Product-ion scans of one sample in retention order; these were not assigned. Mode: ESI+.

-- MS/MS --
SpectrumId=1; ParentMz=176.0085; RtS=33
mass	norm. int.
76.9634	80
76.9954	36
86.0046	244
86.9920	147
95.0080	1000
96.0004	118
102.9505	71
104.0136	675
105.0087	55
107.0009	58
107.9887	53
116.0029	215
125.0102	52
138.9678	66
147.0038	55

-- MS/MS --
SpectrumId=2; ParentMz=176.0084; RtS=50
mass	norm. int.
76.9971	117
77.9867	51
86.0034	259
86.9914	38
87.0421	41
87.9883	43
94.9826	54
95.0080	1000
95.9998	155
99.9902	47
104.0153	305
105.0108	49
107.9957	119
115.0263	50
116.0080	162
118.0042	65
118.9468	40
118.9961	71
125.0117	264

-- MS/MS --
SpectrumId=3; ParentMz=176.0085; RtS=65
mass	norm. int.
76.9986	37
78.9973	93
86.0032	589
95.0096	1000
95.9962	65
100.9361	49
104.0133	337
105.0473	47
106.9996	117
108.9948	35
116.0045	324
125.0104	118
134.9751	49
136.9968	92
146.0048	31
147.0068	41
160.0115	57

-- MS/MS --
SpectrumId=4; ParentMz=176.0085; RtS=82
mass	norm. int.
76.9960	33
77.9838	64
86.0034	75
86.1080	57
86.9962	70
87.9948	48
95.0086	1000
95.9967	51
104.0139	237
116.0050	218
125.0123	56

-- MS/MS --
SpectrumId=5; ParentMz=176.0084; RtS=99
mass	norm. int.
76.9966	31
86.0020	197
86.9938	76
95.0098	1000
104.0137	58
107.0007	72
116.0061	178
116.1504	42
146.0036	59

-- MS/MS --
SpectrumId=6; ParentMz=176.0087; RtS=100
mass	norm. int.
76.9987	119
86.0046	410
86.9918	123
88.0015	76
90.1121	58
95.0093	1000
99.9920	45
102.9516	31
104.0126	268
109.9890	42
116.0044	225
118.9933	43
120.9632	36
125.0111	79
137.0054	42
146.0064	204

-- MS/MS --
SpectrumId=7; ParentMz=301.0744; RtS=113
mass	norm. int.
78.0469	49
79.0183	39
81.0337	62
105.0437	152
107.0489	157
117.0319	49
128.0723	33
135.0356	49
144.0167	35
149.1316	37
162.0289	315
163.0358	79
179.0349	161
190.0256	440
193.0048	33
195.0302	44
199.9738	32
202.8707	61
206.9948	73
207.0285	93
208.0346	198
223.0270	60
223.0596	1000
224.0638	145
240.1736	35

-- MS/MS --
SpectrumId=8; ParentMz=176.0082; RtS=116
mass	norm. int.
76.9947	89
77.9873	39
86.0030	589
86.9927	199
87.9947	45
95.0088	1000
96.0005	150
104.0147	446
104.9823	56
105.0151	46
107.0000	132
108.9859	63
116.0051	296
116.0456	43
125.0123	320
137.1816	34
146.0058	56

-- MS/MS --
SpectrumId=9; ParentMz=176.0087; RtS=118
mass	norm. int.
76.9968	35
78.0124	34
83.8996	41
86.0019	311
86.9933	195
95.0094	1000
95.1248	52
95.9990	113
97.9973	68
99.9910	36
104.0143	479
107.9883	31
116.0053	321
116.1299	39
118.0000	31
125.0096	145
146.0088	73

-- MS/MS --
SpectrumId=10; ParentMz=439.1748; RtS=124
mass	norm. int.
79.0536	231
91.0551	191
93.0684	112
103.0535	67
107.0485	794
119.0486	626
120.0581	135
121.0653	952
122.0523	65
122.0713	82
133.0645	95
147.0769	132
149.0600	155
167.0690	63
179.0824	96
191.0698	350
193.0889	160
197.0923	187
201.0507	75
207.0799	137
210.0599	73
213.0891	384
225.0925	971
226.0930	262
239.0923	270
245.0980	93
299.1289	1000
345.1311	95

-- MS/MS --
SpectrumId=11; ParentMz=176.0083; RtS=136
mass	norm. int.
76.9969	75
77.9854	41
86.0017	397
86.9932	108
95.0093	1000
95.9990	212
104.0138	499
106.9947	47
116.0050	163
125.0093	126
126.0075	39
146.0114	39

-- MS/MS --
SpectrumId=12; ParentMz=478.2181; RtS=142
mass	norm. int.
92.0477	48
93.0562	95
99.0382	44
100.0389	191
114.0563	84
118.0597	55
134.0587	56
146.0988	52
150.0909	41
151.0907	40
161.1067	44
172.0984	132
173.1065	79
177.0641	67
189.1023	306
190.1010	40
207.1112	164
278.1183	46
292.1331	81
301.1581	328
310.1412	173
348.1531	307
349.1635	39
366.1676	118
367.1643	58
403.1918	78
434.3670	39
478.2216	1000

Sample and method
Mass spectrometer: Maxis II HD Bruker q-TOF
Run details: material: (2E)-4,6,8-trimethylnona-2,7-dienoic acid; run type: standard
Dataset: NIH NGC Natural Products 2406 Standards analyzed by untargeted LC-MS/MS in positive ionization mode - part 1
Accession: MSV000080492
